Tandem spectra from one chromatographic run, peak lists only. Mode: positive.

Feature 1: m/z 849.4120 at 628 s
| m/z | Relative |
| ---: | ---: |
| 104.9978 | 51 |
| 186.9987 | 52 |
| 188.1472 | 67 |
| 189.1003 | 50 |
| 189.1359 | 41 |
| 191.0276 | 45 |
| 255.1565 | 52 |
| 273.1430 | 47 |
| 293.9882 | 53 |
| 346.9344 | 38 |
| 351.0021 | 39 |
| 380.7563 | 44 |
| 601.0550 | 54 |
| 660.8593 | 41 |
| 680.6458 | 43 |
| 683.9182 | 40 |
| 685.1700 | 51 |
| 685.4422 | 1000 |
| 685.6229 | 51 |
| 685.8021 | 39 |
| 686.2188 | 46 |
| 686.4413 | 708 |
| 686.5319 | 47 |
| 687.0994 | 53 |
| 687.4461 | 161 |
| 688.4550 | 94 |
| 690.2096 | 53 |
| 703.4415 | 41 |

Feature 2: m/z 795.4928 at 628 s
| m/z | Relative |
| ---: | ---: |
| 129.0783 | 133 |
| 129.9927 | 133 |
| 130.0812 | 52 |
| 132.9913 | 65 |
| 133.0765 | 1000 |
| 134.0780 | 77 |
| 136.1120 | 92 |
| 344.1547 | 58 |
| 444.9774 | 44 |
| 461.9660 | 65 |
| 528.9925 | 79 |
| 551.0339 | 75 |
| 633.1470 | 42 |
| 663.4724 | 117 |
| 672.7621 | 108 |
| 685.4410 | 327 |
| 685.9010 | 65 |
| 686.4373 | 288 |
| 686.5678 | 73 |
| 687.4384 | 65 |
| 688.4512 | 69 |
| 707.9703 | 104 |
| 711.7957 | 52 |
| 712.1724 | 56 |
| 712.2520 | 79 |
| 713.4838 | 48 |
| 738.2350 | 54 |
| 793.5513 | 46 |

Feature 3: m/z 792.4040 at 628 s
| m/z | Relative |
| ---: | ---: |
| 129.9894 | 92 |
| 130.1537 | 102 |
| 133.0770 | 1000 |
| 134.0767 | 124 |
| 184.8936 | 72 |
| 269.0014 | 112 |
| 289.2476 | 67 |
| 299.0285 | 57 |
| 340.9820 | 102 |
| 414.9755 | 112 |
| 462.9496 | 114 |
| 544.9822 | 122 |
| 576.8828 | 117 |
| 641.3444 | 122 |
| 685.4437 | 390 |
| 685.5365 | 82 |
| 686.4348 | 295 |
| 687.4423 | 216 |
| 688.4553 | 69 |
| 688.5858 | 129 |
| 689.4784 | 74 |
| 690.7374 | 50 |
| 718.5122 | 97 |
| 733.5310 | 79 |
| 763.5511 | 92 |
| 788.3055 | 169 |
| 789.5790 | 69 |

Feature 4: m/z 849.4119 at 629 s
| m/z | Relative |
| ---: | ---: |
| 104.9933 | 44 |
| 186.1283 | 38 |
| 186.9987 | 91 |
| 187.1354 | 25 |
| 189.1581 | 24 |
| 189.9740 | 28 |
| 190.1632 | 23 |
| 298.2902 | 22 |
| 435.9428 | 28 |
| 441.1483 | 22 |
| 452.2986 | 26 |
| 454.3394 | 25 |
| 518.0192 | 28 |
| 535.1630 | 23 |
| 553.5398 | 24 |
| 579.5903 | 28 |
| 676.6425 | 24 |
| 684.1691 | 25 |
| 685.2670 | 22 |
| 685.4387 | 1000 |
| 686.2882 | 25 |
| 686.4418 | 443 |
| 687.4460 | 146 |
| 687.5396 | 27 |
| 688.4403 | 30 |
| 690.4459 | 22 |
| 703.4589 | 24 |
| 846.9333 | 25 |

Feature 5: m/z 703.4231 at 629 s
| m/z | Relative |
| ---: | ---: |
| 104.9936 | 49 |
| 186.9955 | 48 |
| 228.9343 | 44 |
| 268.9976 | 140 |
| 373.8949 | 44 |
| 383.1460 | 44 |
| 411.3626 | 63 |
| 416.8336 | 44 |
| 424.9480 | 46 |
| 439.2080 | 261 |
| 457.9919 | 43 |
| 458.2558 | 43 |
| 494.2693 | 40 |
| 495.2665 | 598 |
| 495.3979 | 47 |
| 535.2319 | 57 |
| 544.0458 | 40 |
| 551.3304 | 966 |
| 552.3323 | 56 |
| 557.4862 | 51 |
| 604.2976 | 42 |
| 607.3958 | 752 |
| 607.8665 | 54 |
| 620.4578 | 40 |
| 641.9349 | 44 |
| 660.8502 | 41 |
| 663.4600 | 1000 |
| 665.3873 | 66 |

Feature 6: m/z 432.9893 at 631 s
| m/z | Relative |
| ---: | ---: |
| 104.9931 | 846 |
| 105.9953 | 69 |
| 107.9616 | 92 |
| 120.0826 | 98 |
| 131.8599 | 85 |
| 146.1141 | 62 |
| 151.1104 | 102 |
| 184.8956 | 193 |
| 184.9805 | 89 |
| 185.8864 | 81 |
| 186.8909 | 77 |
| 186.9616 | 94 |
| 186.9996 | 1000 |
| 188.0009 | 148 |
| 189.0092 | 94 |
| 195.9754 | 62 |
| 206.9486 | 79 |
| 207.8831 | 152 |
| 208.8841 | 92 |
| 266.9012 | 100 |
| 269.0057 | 418 |
| 270.0095 | 92 |
| 271.0136 | 64 |
| 274.0930 | 64 |
| 309.0730 | 102 |
| 326.9509 | 89 |
| 353.1505 | 71 |
| 431.2861 | 92 |

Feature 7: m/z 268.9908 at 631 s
| m/z | Relative |
| ---: | ---: |
| 104.9542 | 32 |
| 104.9940 | 1000 |
| 106.0006 | 94 |
| 142.9400 | 66 |
| 145.0854 | 40 |
| 146.1028 | 44 |
| 161.0198 | 54 |
| 161.0898 | 46 |
| 184.9792 | 105 |
| 186.9991 | 293 |
| 194.1794 | 30 |
| 267.1722 | 55 |

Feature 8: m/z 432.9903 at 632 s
| m/z | Relative |
| ---: | ---: |
| 45.0344 | 29 |
| 45.9843 | 35 |
| 55.0284 | 30 |
| 75.9946 | 27 |
| 88.0316 | 34 |
| 104.9940 | 1000 |
| 105.9970 | 38 |
| 107.9994 | 28 |
| 129.9924 | 30 |
| 167.8871 | 31 |
| 182.8953 | 28 |
| 183.1025 | 41 |
| 184.8915 | 106 |
| 184.9865 | 44 |
| 185.9063 | 30 |
| 186.8972 | 34 |
| 186.9997 | 968 |
| 187.9995 | 37 |
| 190.0258 | 37 |
| 201.0899 | 30 |
| 225.8994 | 32 |
| 226.9796 | 33 |
| 266.9110 | 33 |
| 269.0055 | 176 |
| 270.0069 | 78 |
| 271.1066 | 30 |
| 271.9881 | 38 |
| 431.3023 | 30 |

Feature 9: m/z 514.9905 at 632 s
| m/z | Relative |
| ---: | ---: |
| 47.0137 | 31 |
| 49.0523 | 29 |
| 86.0243 | 33 |
| 91.0803 | 30 |
| 100.9370 | 30 |
| 104.9939 | 505 |
| 106.8739 | 40 |
| 107.9725 | 37 |
| 145.9803 | 36 |
| 150.8961 | 33 |
| 164.9165 | 37 |
| 184.8940 | 82 |
| 186.9269 | 43 |
| 187.0000 | 1000 |
| 188.0029 | 60 |
| 189.0066 | 35 |
| 205.0060 | 29 |
| 247.0368 | 34 |
| 266.8974 | 29 |
| 267.8943 | 33 |
| 269.0061 | 564 |
| 270.0112 | 91 |
| 271.0117 | 56 |
| 291.8939 | 32 |
| 308.9172 | 30 |
| 329.9152 | 33 |
| 463.2944 | 31 |
| 513.4189 | 105 |

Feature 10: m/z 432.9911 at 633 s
| m/z | Relative |
| ---: | ---: |
| 47.0696 | 21 |
| 67.0642 | 22 |
| 72.9382 | 25 |
| 104.9939 | 892 |
| 105.9983 | 23 |
| 184.8949 | 111 |
| 185.0118 | 23 |
| 185.9958 | 22 |
| 186.8856 | 21 |
| 186.9081 | 23 |
| 187.0000 | 1000 |
| 188.0016 | 80 |
| 189.0089 | 49 |
| 189.0485 | 22 |
| 199.1264 | 21 |
| 201.8097 | 29 |
| 203.0716 | 21 |
| 213.0269 | 22 |
| 262.9376 | 21 |
| 269.0035 | 227 |
| 270.0204 | 33 |
| 271.0059 | 22 |
| 315.1382 | 22 |
| 337.1098 | 22 |
| 348.8943 | 22 |

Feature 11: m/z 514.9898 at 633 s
| m/z | Relative |
| ---: | ---: |
| 104.9940 | 355 |
| 105.9988 | 39 |
| 184.8947 | 41 |
| 186.8280 | 22 |
| 186.9081 | 22 |
| 187.0002 | 1000 |
| 188.0039 | 86 |
| 189.0078 | 26 |
| 266.8991 | 56 |
| 266.9902 | 21 |
| 269.0051 | 676 |
| 270.0086 | 57 |

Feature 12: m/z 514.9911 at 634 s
| m/z | Relative |
| ---: | ---: |
| 104.9941 | 403 |
| 105.9940 | 23 |
| 184.8924 | 49 |
| 187.0004 | 1000 |
| 188.0040 | 61 |
| 189.0042 | 29 |
| 266.9012 | 25 |
| 269.0067 | 720 |
| 270.0128 | 42 |

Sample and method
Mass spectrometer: impact
Method: injection 10 uL
Material: sea spray aerosol
Extract: aerosol headspace collection
Project: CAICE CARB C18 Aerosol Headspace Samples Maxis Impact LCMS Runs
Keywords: CAICE
Accession: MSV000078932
